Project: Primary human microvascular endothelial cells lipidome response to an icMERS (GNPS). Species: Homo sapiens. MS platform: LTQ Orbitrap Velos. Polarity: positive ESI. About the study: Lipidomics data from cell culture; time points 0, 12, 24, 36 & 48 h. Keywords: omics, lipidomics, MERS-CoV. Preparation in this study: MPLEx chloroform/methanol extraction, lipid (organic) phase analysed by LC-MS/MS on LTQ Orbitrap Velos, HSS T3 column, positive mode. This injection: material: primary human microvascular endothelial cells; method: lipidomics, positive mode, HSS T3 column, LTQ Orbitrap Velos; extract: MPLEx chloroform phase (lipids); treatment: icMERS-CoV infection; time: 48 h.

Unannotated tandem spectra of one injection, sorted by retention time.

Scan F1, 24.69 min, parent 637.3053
147.117 | 1
165.031 | 1
309.278 | 1
310.282 | 1
337.023 | 6
353.188 | 10
393.086 | 18
449.149 | 3
469.117 | 4
525.178 | 24
581.239 | 62
581.321 | 4
637.304 | 100

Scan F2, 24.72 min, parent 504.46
140.113 | 6
141.118 | 5
251.233 | 3
252.224 | 3
363.328 | 13
364.336 | 39
365.327 | 15
389.420 | 2
390.378 | 36
391.340 | 100
392.297 | 42
443.242 | 4
459.197 | 6
461.359 | 5
486.487 | 5
504.453 | 27

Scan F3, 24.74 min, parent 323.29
109.150 | 10
111.122 | 7
123.081 | 14
137.120 | 7
151.140 | 9
165.159 | 11
179.185 | 10
183.107 | 7
197.191 | 8
207.204 | 6
211.187 | 7
221.180 | 6
225.221 | 6
239.203 | 10
247.254 | 7
253.319 | 7
265.233 | 13
267.239 | 10
277.290 | 9
281.269 | 6
287.272 | 28
305.267 | 100

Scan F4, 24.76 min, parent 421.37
109.083 | 3
151.194 | 6
191.154 | 3
222.991 | 4
235.212 | 3
237.159 | 4
251.297 | 5
265.265 | 3
277.236 | 5
279.257 | 5
293.281 | 7
319.316 | 3
333.376 | 4
347.241 | 3
361.371 | 3
363.417 | 3
365.343 | 8
375.342 | 5
376.368 | 19
385.460 | 14
403.372 | 100
404.282 | 3

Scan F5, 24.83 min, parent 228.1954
93.070 | 5
95.085 | 55
97.065 | 6
97.101 | 20
109.101 | 52
111.080 | 7
111.117 | 5
119.085 | 13
121.101 | 5
123.117 | 8
133.101 | 16
135.117 | 7
137.096 | 12
147.117 | 11
149.133 | 7
151.112 | 7
151.148 | 15
175.148 | 100
193.159 | 62
210.185 | 60
211.169 | 28
228.196 | 55

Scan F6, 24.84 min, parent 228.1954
95.108 | 3
97.114 | 3
109.100 | 3
151.128 | 3
175.160 | 38
193.158 | 88
210.246 | 14
211.158 | 100

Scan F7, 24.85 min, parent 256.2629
83.116 | 3
97.130 | 13
99.127 | 2
111.146 | 3
123.137 | 6
137.089 | 6
139.186 | 5
147.185 | 2
157.032 | 2
168.215 | 2
179.214 | 5
183.158 | 2
196.180 | 27
199.180 | 3
200.125 | 4
203.256 | 38
210.237 | 6
211.267 | 2
213.251 | 3
221.178 | 71
238.239 | 44
239.237 | 100

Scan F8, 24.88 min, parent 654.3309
140.143 | 50
283.263 | 13
309.279 | 8
310.282 | 9
311.285 | 7
367.203 | 8
368.205 | 5
374.302 | 10
389.288 | 6
447.167 | 5
460.412 | 18
486.428 | 100
500.443 | 6
515.430 | 15
527.417 | 5
541.447 | 10
542.441 | 17
582.521 | 58
597.274 | 15
598.278 | 18
621.531 | 5
639.543 | 14

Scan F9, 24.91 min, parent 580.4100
496.370 | 100
497.363 | 3
524.353 | 18
525.233 | 18
561.576 | 2
562.452 | 22
563.433 | 4
571.467 | 2

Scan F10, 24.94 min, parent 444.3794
165.177 | 6
188.223 | 13
223.202 | 12
251.791 | 9
265.273 | 6
288.327 | 6
318.147 | 28
342.409 | 6
356.416 | 12
360.372 | 8
370.245 | 8
381.407 | 8
384.449 | 8
387.474 | 12
388.377 | 54
389.358 | 10
408.375 | 11
409.455 | 16
412.376 | 9
426.374 | 100
427.378 | 67
435.698 | 9

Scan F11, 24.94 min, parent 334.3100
95.085 | 14
109.101 | 14
123.117 | 10
124.112 | 7
127.112 | 14
138.128 | 7
141.127 | 15
155.143 | 9
166.159 | 23
169.159 | 7
180.175 | 35
190.159 | 5
194.154 | 8
194.190 | 7
204.175 | 6
208.170 | 12
208.206 | 7
226.181 | 6
236.201 | 7
306.315 | 16
316.300 | 15
334.310 | 100

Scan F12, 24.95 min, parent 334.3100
95.134 | 4
109.136 | 3
123.110 | 5
127.109 | 10
141.120 | 12
154.127 | 4
166.196 | 5
168.151 | 4
180.227 | 17
192.173 | 4
194.189 | 27
204.192 | 6
208.184 | 43
218.158 | 6
222.184 | 6
232.256 | 5
234.186 | 5
246.257 | 5
248.239 | 4
306.372 | 8
316.339 | 100
317.096 | 4

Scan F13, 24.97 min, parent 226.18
93.070 | 2
95.085 | 8
97.101 | 1
107.085 | 7
109.101 | 2
111.080 | 2
121.101 | 3
125.096 | 1
131.086 | 4
135.117 | 2
147.117 | 2
149.133 | 5
163.148 | 15
173.132 | 29
180.138 | 2
180.175 | 10
181.159 | 5
191.143 | 12
198.185 | 5
208.170 | 20
209.154 | 22
226.180 | 100

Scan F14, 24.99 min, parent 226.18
173.163 | 43
191.172 | 41
198.210 | 2
208.200 | 100
209.171 | 61

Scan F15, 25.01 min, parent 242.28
71.068 | 68
99.082 | 14
124.037 | 5
127.159 | 3
133.031 | 4
142.179 | 5
143.118 | 26
155.166 | 3
166.046 | 7
180.110 | 4
184.224 | 67
185.210 | 14
186.171 | 13
187.111 | 16
188.214 | 4
200.220 | 8
213.031 | 3
214.137 | 5
224.168 | 93
225.191 | 100
227.282 | 4
239.186 | 3

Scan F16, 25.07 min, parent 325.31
95.085 | 9
97.101 | 6
99.080 | 3
109.101 | 12
111.117 | 7
121.101 | 4
123.117 | 12
125.133 | 3
129.091 | 3
135.081 | 2
135.117 | 3
137.133 | 8
139.112 | 2
149.133 | 5
151.148 | 4
163.148 | 4
165.164 | 3
191.180 | 3
205.195 | 2
289.289 | 6
307.299 | 8
325.309 | 100

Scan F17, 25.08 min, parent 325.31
95.093 | 4
109.109 | 6
111.090 | 5
123.130 | 12
125.123 | 4
137.118 | 9
139.108 | 3
151.061 | 4
163.120 | 5
165.166 | 6
179.204 | 4
181.216 | 4
191.228 | 5
193.169 | 4
205.238 | 5
249.296 | 4
251.282 | 3
267.260 | 4
283.282 | 8
289.324 | 25
307.327 | 100
308.301 | 5

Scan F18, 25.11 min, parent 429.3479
191.121 | 2
219.134 | 6
261.191 | 2
303.165 | 4
311.278 | 7
327.182 | 15
341.032 | 9
342.042 | 2
355.201 | 3
359.029 | 3
369.323 | 6
371.324 | 2
373.272 | 37
374.391 | 3
383.367 | 2
387.358 | 11
393.319 | 2
399.412 | 2
411.313 | 31
412.302 | 40
413.310 | 13
429.344 | 100

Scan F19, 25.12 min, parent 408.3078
109.121 | 6
123.125 | 10
151.176 | 8
220.183 | 11
221.171 | 67
222.206 | 13
248.225 | 7
249.198 | 22
250.194 | 68
266.152 | 50
294.212 | 6
334.401 | 9
349.411 | 7
350.399 | 13
352.289 | 8
362.372 | 48
363.409 | 6
372.429 | 12
389.403 | 27
390.390 | 100
391.301 | 31
406.310 | 14

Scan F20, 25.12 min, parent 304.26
91.054 | 9
92.074 | 3
149.059 | 8
150.064 | 7
178.094 | 4
192.109 | 5
202.130 | 15
208.260 | 3
286.252 | 11
304.262 | 100

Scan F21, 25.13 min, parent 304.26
97.094 | 5
149.143 | 12
150.185 | 11
151.968 | 6
163.126 | 7
165.154 | 13
175.215 | 9
177.168 | 11
178.147 | 12
191.194 | 5
192.117 | 13
203.182 | 9
206.196 | 7
217.274 | 11
218.236 | 8
220.258 | 7
227.195 | 5
231.146 | 6
248.287 | 14
269.280 | 8
286.332 | 100
287.139 | 55

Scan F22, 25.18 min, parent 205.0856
109.128 | 12
121.165 | 10
135.050 | 57
147.138 | 3
149.171 | 100
161.200 | 2
163.170 | 14
187.183 | 20
188.158 | 4

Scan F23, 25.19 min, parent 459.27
347.141 | 13
403.203 | 100
459.266 | 15

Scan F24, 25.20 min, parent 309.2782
95.085 | 16
97.101 | 12
109.101 | 19
111.117 | 9
113.060 | 8
121.101 | 4
123.117 | 16
137.096 | 5
137.132 | 18
141.091 | 4
151.148 | 8
155.106 | 3
165.127 | 6
165.164 | 8
179.143 | 4
179.179 | 7
183.138 | 12
193.195 | 3
207.174 | 6
273.258 | 5
291.268 | 14
309.278 | 100

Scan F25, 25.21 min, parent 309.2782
83.109 | 4
109.127 | 7
111.097 | 5
123.130 | 9
151.135 | 9
155.099 | 4
165.159 | 19
169.172 | 4
179.162 | 11
181.123 | 4
183.144 | 12
193.141 | 9
197.145 | 6
207.208 | 10
211.131 | 7
221.197 | 6
225.195 | 11
239.193 | 7
253.179 | 6
263.283 | 15
273.248 | 15
291.265 | 100

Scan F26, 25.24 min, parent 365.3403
97.110 | 4
109.131 | 12
123.134 | 17
137.105 | 6
151.139 | 10
193.220 | 4
205.216 | 7
207.186 | 3
221.234 | 4
225.199 | 3
251.245 | 3
252.274 | 4
253.130 | 25
265.248 | 4
281.322 | 4
295.300 | 3
305.362 | 4
307.284 | 18
309.337 | 8
319.342 | 3
329.315 | 14
347.317 | 100

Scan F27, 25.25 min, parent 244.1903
93.070 | 3
95.085 | 9
97.064 | 4
97.101 | 25
99.080 | 3
107.085 | 10
109.101 | 3
111.080 | 7
111.117 | 6
114.091 | 2
121.101 | 16
123.117 | 4
125.096 | 5
135.117 | 3
139.112 | 3
163.148 | 100
181.159 | 99
198.185 | 14
199.170 | 2
209.153 | 4
227.164 | 36
244.191 | 10

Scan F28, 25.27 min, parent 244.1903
163.167 | 4
181.188 | 11
198.236 | 12
216.219 | 10
227.189 | 100

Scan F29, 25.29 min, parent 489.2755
359.182 | 6
415.225 | 14
417.174 | 2
433.251 | 100
471.324 | 51
472.269 | 3

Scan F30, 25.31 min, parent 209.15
109.121 | 5
111.150 | 3
125.087 | 6
127.170 | 3
131.160 | 4
133.106 | 3
135.145 | 3
139.120 | 3
147.141 | 6
149.064 | 33
151.191 | 3
153.120 | 5
163.170 | 13
166.139 | 5
167.047 | 13
173.142 | 57
191.132 | 100
192.182 | 7

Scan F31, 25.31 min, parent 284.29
97.101 | 33
248.246 | 100
266.256 | 91

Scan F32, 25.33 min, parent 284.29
109.147 | 2
123.128 | 2
129.101 | 3
144.165 | 2
150.122 | 3
151.171 | 2
158.203 | 4
163.214 | 2
164.158 | 3
171.173 | 2
172.166 | 2
185.162 | 4
193.211 | 2
199.253 | 2
200.134 | 5
214.265 | 3
228.248 | 4
247.245 | 5
248.234 | 20
249.272 | 49
266.255 | 53
267.295 | 100

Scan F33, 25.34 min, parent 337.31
97.115 | 4
111.138 | 6
151.105 | 13
163.186 | 3
165.135 | 8
197.241 | 3
205.246 | 3
207.216 | 4
209.266 | 6
211.193 | 5
225.199 | 3
241.302 | 4
253.279 | 4
261.303 | 3
263.307 | 4
267.175 | 4
279.318 | 4
281.258 | 9
291.286 | 6
295.326 | 4
301.288 | 21
319.353 | 100

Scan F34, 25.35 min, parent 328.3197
95.085 | 2
97.101 | 2
109.101 | 2
111.117 | 1
123.117 | 1
226.217 | 1
243.160 | 1
244.180 | 1
254.286 | 2
267.268 | 17
268.300 | 13
282.316 | 11
286.310 | 6
298.310 | 3
300.313 | 1
310.310 | 36
311.294 | 5
328.321 | 100

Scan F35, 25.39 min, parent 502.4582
140.186 | 9
251.173 | 4
363.305 | 47
389.387 | 10
390.317 | 100
391.296 | 2

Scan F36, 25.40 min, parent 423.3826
95.085 | 23
97.101 | 16
109.101 | 55
111.080 | 13
111.117 | 19
121.101 | 8
123.117 | 41
125.133 | 8
127.112 | 7
137.096 | 7
137.133 | 22
139.112 | 11
149.133 | 13
151.148 | 37
163.148 | 17
165.164 | 9
177.164 | 11
191.180 | 15
205.195 | 8
233.227 | 7
387.362 | 19
405.373 | 100

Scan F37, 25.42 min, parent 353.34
95.085 | 50
97.101 | 51
109.101 | 100
111.117 | 56
121.101 | 16
123.117 | 87
125.132 | 18
127.112 | 24
135.117 | 19
137.133 | 52
149.132 | 37
151.148 | 84
163.148 | 16
165.164 | 26
167.143 | 12
169.159 | 10
177.164 | 15
191.180 | 40
193.195 | 13
233.226 | 14
335.296 | 10
335.330 | 10

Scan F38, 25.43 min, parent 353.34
83.099 | 4
95.088 | 10
109.086 | 22
123.082 | 21
125.119 | 5
127.093 | 6
137.123 | 13
139.142 | 4
149.178 | 6
151.173 | 39
153.106 | 4
179.181 | 9
191.167 | 17
205.228 | 4
209.249 | 4
225.188 | 5
251.203 | 5
275.287 | 5
293.285 | 10
309.354 | 14
317.302 | 36
335.325 | 100

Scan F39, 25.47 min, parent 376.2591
110.124 | 5
123.162 | 4
149.180 | 5
207.215 | 6
218.276 | 4
235.214 | 5
236.216 | 29
249.232 | 4
250.176 | 61
263.268 | 4
278.283 | 4
291.142 | 7
292.266 | 7
293.221 | 24
302.165 | 12
313.354 | 5
320.282 | 6
341.292 | 4
348.312 | 4
357.299 | 36
358.292 | 100
359.180 | 18

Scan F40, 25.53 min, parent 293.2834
95.085 | 63
97.065 | 32
97.101 | 49
107.085 | 41
109.101 | 100
111.080 | 22
111.117 | 33
121.101 | 61
123.117 | 86
125.096 | 55
135.117 | 32
137.132 | 41
139.112 | 30
149.132 | 49
151.148 | 27
163.148 | 22
165.164 | 14
167.143 | 41
177.164 | 19
181.159 | 12
191.180 | 29
275.274 | 21

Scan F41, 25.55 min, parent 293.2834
81.057 | 5
95.133 | 8
109.095 | 11
111.103 | 7
121.116 | 4
123.106 | 15
125.117 | 8
135.155 | 3
137.163 | 9
139.083 | 3
149.131 | 8
153.162 | 4
163.133 | 7
165.143 | 10
167.132 | 31
177.164 | 10
179.213 | 8
181.190 | 6
191.194 | 36
209.186 | 7
235.214 | 10
275.269 | 100

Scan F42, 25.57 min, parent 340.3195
123.145 | 3
228.271 | 5
238.265 | 2
256.312 | 3
280.274 | 17
281.316 | 8
282.347 | 4
283.346 | 4
284.341 | 7
294.361 | 4
295.349 | 2
310.716 | 2
312.386 | 20
322.370 | 100
323.340 | 16

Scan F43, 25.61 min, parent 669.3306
181.026 | 14
245.094 | 5
283.110 | 4
301.157 | 10
313.120 | 10
369.183 | 83
501.144 | 5
557.207 | 41
613.269 | 100
669.332 | 35

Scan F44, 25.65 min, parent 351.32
95.133 | 5
109.099 | 16
123.080 | 13
125.149 | 3
137.101 | 9
139.180 | 4
151.152 | 11
165.160 | 9
183.192 | 3
191.244 | 4
193.207 | 6
225.158 | 5
267.190 | 5
275.308 | 4
277.328 | 5
291.363 | 3
293.299 | 62
295.204 | 9
309.322 | 9
315.369 | 13
333.334 | 100
334.384 | 10

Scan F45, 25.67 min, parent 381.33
109.058 | 2
123.079 | 4
137.151 | 4
140.181 | 2
151.195 | 4
193.193 | 2
195.126 | 2
237.168 | 2
269.171 | 2
307.207 | 2
321.222 | 2
323.263 | 2
325.228 | 17
335.332 | 42
345.306 | 6
363.299 | 100
364.291 | 6

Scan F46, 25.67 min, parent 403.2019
95.085 | 2
109.101 | 4
123.117 | 4
140.107 | 3
149.060 | 4
189.127 | 4
217.122 | 3
291.078 | 72
296.331 | 6
300.326 | 10
301.331 | 2
316.263 | 5
317.221 | 2
347.140 | 100
403.203 | 49

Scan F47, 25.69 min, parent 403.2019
123.066 | 4
149.193 | 4
163.215 | 2
189.207 | 3
217.126 | 13
263.273 | 3
277.307 | 3
281.326 | 4
290.995 | 6
300.364 | 4
317.270 | 2
329.264 | 8
345.317 | 3
347.142 | 100
348.208 | 3
357.298 | 6
361.320 | 3
367.335 | 6
375.380 | 2
384.418 | 7
385.368 | 73
386.408 | 5

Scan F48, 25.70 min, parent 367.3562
123.141 | 3
228.159 | 9
312.250 | 4
326.292 | 6
332.309 | 3
340.362 | 100
350.311 | 46
351.251 | 4

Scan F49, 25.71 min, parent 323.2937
95.085 | 47
97.101 | 25
109.101 | 80
111.117 | 23
113.060 | 100
123.080 | 35
123.117 | 77
127.075 | 31
137.096 | 42
137.133 | 70
141.091 | 27
151.112 | 27
151.148 | 59
155.107 | 40
165.127 | 21
165.164 | 32
179.143 | 24
183.138 | 24
197.154 | 21
277.289 | 27
305.284 | 43
323.293 | 100

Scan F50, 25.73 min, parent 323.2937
123.109 | 10
137.124 | 13
141.106 | 5
151.179 | 11
155.071 | 5
165.148 | 10
169.143 | 11
179.186 | 11
183.142 | 14
193.176 | 12
197.170 | 15
207.234 | 9
211.167 | 14
221.210 | 9
225.200 | 17
239.184 | 23
249.258 | 14
253.252 | 14
267.217 | 13
277.319 | 39
287.272 | 14
305.306 | 100

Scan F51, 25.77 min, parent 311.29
81.092 | 4
95.124 | 7
109.135 | 11
111.122 | 8
123.122 | 14
125.106 | 7
137.149 | 7
143.099 | 7
151.130 | 11
163.143 | 5
165.211 | 10
179.203 | 7
191.204 | 18
197.243 | 4
205.214 | 4
227.229 | 6
235.280 | 6
237.228 | 4
255.196 | 9
265.307 | 4
275.251 | 42
293.283 | 100

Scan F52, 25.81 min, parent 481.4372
123.151 | 3
151.091 | 6
193.175 | 3
323.270 | 3
349.280 | 5
351.318 | 3
379.306 | 3
381.285 | 3
393.380 | 8
407.364 | 6
417.397 | 8
421.433 | 10
423.447 | 9
425.325 | 5
434.439 | 3
435.395 | 20
437.385 | 5
445.453 | 14
449.408 | 4
462.480 | 9
463.383 | 100
464.454 | 32

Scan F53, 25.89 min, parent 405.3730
95.085 | 8
97.101 | 6
109.101 | 15
111.117 | 6
121.101 | 8
123.117 | 14
135.117 | 5
137.096 | 18
137.132 | 8
139.112 | 12
149.132 | 5
151.112 | 6
151.148 | 6
163.148 | 6
179.143 | 6
193.158 | 4
235.205 | 5
277.252 | 5
348.144 | 5
363.232 | 5
387.362 | 9
405.372 | 100

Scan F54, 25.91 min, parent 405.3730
109.088 | 8
123.121 | 9
133.119 | 5
137.095 | 7
151.117 | 8
177.147 | 8
193.224 | 5
195.106 | 23
233.257 | 5
235.221 | 8
261.225 | 5
263.245 | 6
277.257 | 7
319.347 | 5
321.355 | 5
345.374 | 7
347.346 | 9
349.273 | 11
363.390 | 6
369.454 | 6
387.380 | 100
388.303 | 5

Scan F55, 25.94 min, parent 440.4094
172.112 | 4
202.129 | 6
211.178 | 4
268.315 | 7
282.307 | 5
338.380 | 4
356.259 | 19
358.311 | 5
366.326 | 5
380.329 | 11
382.344 | 11
383.439 | 4
384.270 | 22
385.244 | 100
387.453 | 8
394.324 | 7
395.338 | 5
404.377 | 8
405.375 | 35
412.453 | 4
422.374 | 91
423.341 | 55

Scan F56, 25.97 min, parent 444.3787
95.120 | 40
169.993 | 46
269.235 | 42
317.287 | 41
388.208 | 100
430.107 | 49

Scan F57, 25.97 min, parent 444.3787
223.108 | 29
224.189 | 11
285.295 | 4
315.295 | 4
318.110 | 21
345.298 | 11
356.728 | 4
376.195 | 5
381.291 | 7
384.376 | 5
386.475 | 11
387.346 | 8
388.296 | 28
389.319 | 15
398.334 | 4
399.440 | 5
400.392 | 5
409.346 | 7
415.271 | 6
426.424 | 100
427.435 | 41
435.940 | 7

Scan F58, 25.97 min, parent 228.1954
93.070 | 5
95.085 | 52
97.101 | 19
109.101 | 50
111.080 | 8
111.117 | 5
119.085 | 12
121.101 | 6
123.117 | 8
129.091 | 6
133.101 | 16
135.117 | 6
137.096 | 12
147.117 | 11
149.133 | 7
151.112 | 6
151.148 | 14
175.148 | 100
193.159 | 60
210.185 | 56
211.169 | 26
228.196 | 50

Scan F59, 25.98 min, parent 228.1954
97.131 | 3
129.086 | 2
151.172 | 3
175.179 | 39
193.152 | 87
193.815 | 2
210.233 | 12
211.173 | 100

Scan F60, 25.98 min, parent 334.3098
95.085 | 21
97.101 | 6
109.101 | 18
123.117 | 23
124.112 | 6
127.112 | 13
137.133 | 5
138.128 | 5
141.127 | 54
155.143 | 9
166.159 | 19
169.159 | 29
180.175 | 38
190.159 | 7
194.154 | 6
204.175 | 8
208.170 | 14
218.190 | 9
226.180 | 8
236.201 | 10
316.300 | 24
334.310 | 100

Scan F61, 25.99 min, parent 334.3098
81.089 | 4
95.077 | 4
109.113 | 3
123.119 | 6
127.076 | 4
141.101 | 29
154.108 | 7
180.163 | 6
190.161 | 3
192.155 | 4
194.192 | 7
204.246 | 7
206.178 | 3
208.142 | 18
218.147 | 7
222.255 | 3
232.217 | 4
234.240 | 4
246.212 | 4
260.315 | 3
316.322 | 100
317.287 | 4

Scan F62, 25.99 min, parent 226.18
93.070 | 7
95.085 | 20
97.064 | 4
97.101 | 3
107.085 | 17
109.101 | 4
111.080 | 5
121.101 | 9
125.096 | 3
131.086 | 11
135.117 | 4
147.117 | 7
149.132 | 8
163.148 | 30
173.132 | 51
180.175 | 23
181.159 | 9
191.143 | 16
198.185 | 9
208.170 | 31
209.154 | 28
226.180 | 100

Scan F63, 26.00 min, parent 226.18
163.163 | 4
173.169 | 37
191.153 | 35
208.153 | 100
209.153 | 57
